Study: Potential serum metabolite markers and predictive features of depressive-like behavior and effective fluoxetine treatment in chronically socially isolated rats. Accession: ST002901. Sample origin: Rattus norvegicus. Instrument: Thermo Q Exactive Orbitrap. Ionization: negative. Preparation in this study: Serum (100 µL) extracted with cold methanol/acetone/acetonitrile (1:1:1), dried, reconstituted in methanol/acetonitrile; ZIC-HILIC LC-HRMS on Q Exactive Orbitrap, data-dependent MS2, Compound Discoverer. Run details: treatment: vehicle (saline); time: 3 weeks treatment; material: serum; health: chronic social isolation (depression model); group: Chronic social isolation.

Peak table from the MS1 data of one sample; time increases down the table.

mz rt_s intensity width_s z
170.1195 370 1.4e4 36 -
140.0113 370 1.3e4 46 -
298.1538 370 1.2e4 20 -
389.1609 370 1.2e4 16 -
362.1631 370 9.2e3 23 -
652.2817 370 8.5e3 20 -
246.9918 373 2.6e5 13 -
286.0025 373 2.3e5 13 -
377.1176 373 5.1e4 23 -
406.1523 373 4.5e4 30 -
288.1088 373 4.4e4 16 -
294.0652 373 3.2e4 13 -
412.1823 373 2.4e4 23 -
379.1610 373 1.9e4 13 -
90.0196 373 1.7e4 46 -
433.0682 373 1.7e4 23 -
188.0460 373 1.6e4 49 -
309.0444 373 1.6e4 20 -
250.0641 376 1.4e5 13 -
153.0204 376 1.4e5 16 -
109.0308 376 1.4e5 16 -
243.9680 376 8.3e4 62 -
221.0671 376 5.6e4 16 -
268.0494 376 5.0e4 13 -
252.0611 376 3.7e4 13 -
285.0826 376 2.3e4 23 -
723.4967 376 2.2e4 23 -
642.2620 380 9.6e4 13 -
173.0827 380 5.5e4 13 -
371.0957 380 4.5e4 13 -
525.1456 380 3.2e4 13 -
115.0221 380 2.7e4 56 -
157.0264 380 2.2e4 20 -
244.9682 380 1.4e4 16 -
201.0387 380 1.1e4 26 -
203.0375 383 2.9e5 73 1
187.0426 383 1.9e5 69 -
346.1076 383 1.6e5 13 -
278.0701 383 1.5e5 13 -
89.0473 383 1.2e5 46 -
